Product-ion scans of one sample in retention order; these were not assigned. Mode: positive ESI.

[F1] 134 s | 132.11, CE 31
STRONG: 86.16

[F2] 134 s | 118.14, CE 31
STRONG: 72.12

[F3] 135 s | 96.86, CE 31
STRONG: 55.03 / 69.13 / 79.14 / 97.16

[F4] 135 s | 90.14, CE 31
STRONG: 61.38 / 62.03 / 72.06
WEAK: 73.06

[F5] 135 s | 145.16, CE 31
STRONG: 85.13 / 127.05
WEAK: 86.08 / 99.08 / 103.12

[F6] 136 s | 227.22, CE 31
STRONG: 209.15
WEAK: 100.13

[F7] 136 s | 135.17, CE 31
STRONG: 89.12
WEAK: 107.11

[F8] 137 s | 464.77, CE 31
STRONG: 444.18 / 452.82
WEAK: 161.13 / 189.12 / 286.21 / 304.19 / 317.33 / 391.10 / 395.34 / 396.21 / 400.30 / 401.74 / 409.46 / 438.10 / 446.35 / 447.22 / 457.06

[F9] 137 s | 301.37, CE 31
STRONG: 145.14 / 159.15 / 160.18 / 201.17 / 203.19 / 220.15 / 244.21 / 245.22
WEAK: 101.12 / 146.12 / 147.23 / 158.22 / 161.26 / 171.22 / 188.29 / 202.16 / 204.19 / 216.26 / 218.17 / 221.32 / 227.17 / 229.27 / 230.22 / 241.25 / 242.22 / 243.36 / 258.25 / 259.36

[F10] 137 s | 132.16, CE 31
STRONG: 86.14

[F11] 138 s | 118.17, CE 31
STRONG: 72.14

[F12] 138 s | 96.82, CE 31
STRONG: 55.20 / 69.18 / 79.11
WEAK: 57.42 / 67.31 / 68.05

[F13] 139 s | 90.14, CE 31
STRONG: 62.00 / 72.14
WEAK: 60.62 / 61.24 / 73.16 / 90.14

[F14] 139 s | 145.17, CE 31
STRONG: 85.12 / 127.06
WEAK: 86.11 / 99.06 / 103.15

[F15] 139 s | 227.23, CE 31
STRONG: 209.15
WEAK: 100.15 / 210.19

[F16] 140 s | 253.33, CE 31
STRONG: 225.24
WEAK: 154.12 / 197.15 / 210.26 / 226.24

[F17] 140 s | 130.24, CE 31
STRONG: 57.12 / 74.13 / 130.24
WEAK: 75.19 / 84.16 / 112.10

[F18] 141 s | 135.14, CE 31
STRONG: 89.12
WEAK: 107.08

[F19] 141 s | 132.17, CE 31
STRONG: 86.12
WEAK: 74.19 / 75.25

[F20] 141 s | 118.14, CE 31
STRONG: 72.14

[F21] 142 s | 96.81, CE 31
STRONG: 55.23 / 69.18 / 79.11
WEAK: 67.09 / 67.83 / 78.42 / 89.09

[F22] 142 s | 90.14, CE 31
STRONG: 61.93 / 72.14
WEAK: 60.93 / 73.16

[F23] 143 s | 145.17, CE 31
STRONG: 85.12 / 127.05
WEAK: 86.11 / 99.11 / 103.15

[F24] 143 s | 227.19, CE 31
STRONG: 209.15
WEAK: 100.15 / 117.13 / 210.25

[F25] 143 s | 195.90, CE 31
STRONG: 163.98
WEAK: 89.08 / 133.11 / 137.15 / 138.17 / 151.09 / 154.07 / 177.09 / 178.06 / 179.05

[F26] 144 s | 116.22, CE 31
STRONG: 70.12
WEAK: 84.06 / 88.08 / 98.17

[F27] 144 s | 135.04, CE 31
STRONG: 89.14
WEAK: 107.07

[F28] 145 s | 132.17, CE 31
STRONG: 86.27

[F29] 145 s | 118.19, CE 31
STRONG: 72.15

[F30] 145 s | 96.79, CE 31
STRONG: 55.06 / 68.48 / 69.22 / 79.15
WEAK: 67.23 / 78.11

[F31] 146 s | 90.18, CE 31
STRONG: 61.50 / 62.12 / 72.11
WEAK: 60.23 / 60.84 / 71.02 / 73.09 / 90.17

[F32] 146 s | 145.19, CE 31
STRONG: 85.14 / 127.04
WEAK: 86.20 / 99.08 / 103.10

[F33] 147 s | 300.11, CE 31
STRONG: 283.13

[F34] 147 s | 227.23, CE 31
STRONG: 209.18
WEAK: 100.13 / 210.26

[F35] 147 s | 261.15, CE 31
STRONG: 86.18 / 132.13 / 244.12
WEAK: 198.17 / 243.09

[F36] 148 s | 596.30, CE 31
STRONG: 452.52 / 460.66 / 487.76 / 488.47 / 501.98 / 525.95
WEAK: 341.55 / 404.00 / 443.61 / 479.39 / 493.01 / 493.98 / 503.04 / 527.15 / 538.84 / 542.62 / 574.24 / 575.32 / 583.36

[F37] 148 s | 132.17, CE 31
STRONG: 86.24

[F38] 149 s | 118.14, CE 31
STRONG: 72.15

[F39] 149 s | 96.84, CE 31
STRONG: 55.26 / 69.05 / 79.10
WEAK: 67.32 / 68.22 / 82.08 / 97.15

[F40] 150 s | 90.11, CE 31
STRONG: 61.45 / 62.18 / 72.09
WEAK: 73.07

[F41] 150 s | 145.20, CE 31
STRONG: 85.16 / 127.10
WEAK: 86.11 / 99.07 / 103.07

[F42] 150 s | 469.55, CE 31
STRONG: 448.84 / 457.52
WEAK: 161.18 / 189.05 / 286.14 / 317.33 / 344.91 / 398.52 / 402.35 / 407.28 / 408.63 / 416.41 / 428.30 / 442.74 / 446.33 / 449.96

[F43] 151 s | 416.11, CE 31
STRONG: 399.05
WEAK: 343.07

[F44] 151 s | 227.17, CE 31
STRONG: 209.19
WEAK: 100.13 / 210.17

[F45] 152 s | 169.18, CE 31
STRONG: 151.11
WEAK: 152.11

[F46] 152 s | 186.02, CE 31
STRONG: 110.10 / 167.08
WEAK: 111.09 / 157.03 / 168.09 / 169.10 / 170.06

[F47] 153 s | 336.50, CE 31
STRONG: 194.29 / 195.27 / 278.26 / 290.24 / 291.20 / 293.02 / 294.32 / 295.13 / 303.17 / 309.24 / 317.23 / 318.29 / 319.15
WEAK: 162.15 / 212.00 / 237.18 / 250.28 / 252.22 / 264.11 / 277.32 / 279.26 / 292.07 / 304.10 / 305.28 / 307.45 / 308.13 / 316.59 / 320.15

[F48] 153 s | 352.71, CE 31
STRONG: 294.16 / 311.14
WEAK: 122.11 / 123.13 / 162.04 / 202.09 / 203.18 / 214.08 / 215.09 / 216.11 / 231.96 / 293.13 / 306.35 / 307.20 / 308.34 / 310.17 / 324.30 / 325.30 / 333.09 / 334.26 / 335.26 / 336.54

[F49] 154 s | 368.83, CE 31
STRONG: 185.19 / 322.17 / 324.30 / 341.40 / 360.92
WEAK: 110.02 / 184.02 / 190.08 / 244.22 / 281.24 / 297.38 / 298.42 / 309.29 / 310.30 / 313.22 / 323.41 / 327.26 / 332.38 / 338.18 / 339.15 / 340.31 / 342.42 / 348.92 / 350.23 / 351.23 / 352.25 / 353.37 / 360.05

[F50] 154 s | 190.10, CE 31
STRONG: 172.03 / 190.05
WEAK: 144.07 / 172.99

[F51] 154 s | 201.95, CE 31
STRONG: 143.09 / 156.06 / 159.21 / 160.22 / 183.06 / 184.08 / 185.03
WEAK: 101.12 / 109.29 / 111.06 / 113.08 / 127.06 / 129.10 / 141.07 / 142.12 / 144.15 / 146.27 / 155.16 / 157.07 / 158.59 / 166.20 / 169.20 / 170.17 / 172.40 / 173.29 / 174.19 / 175.20 / 202.32

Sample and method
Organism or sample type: Rattus norvegicus
Mass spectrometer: Thermo Q Exactive Orbitrap
Method: positive mode, reversed phase C18-PFP
Material: brain tissue
Run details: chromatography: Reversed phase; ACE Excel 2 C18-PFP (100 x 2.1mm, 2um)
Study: Cocaine administration and withdrawal
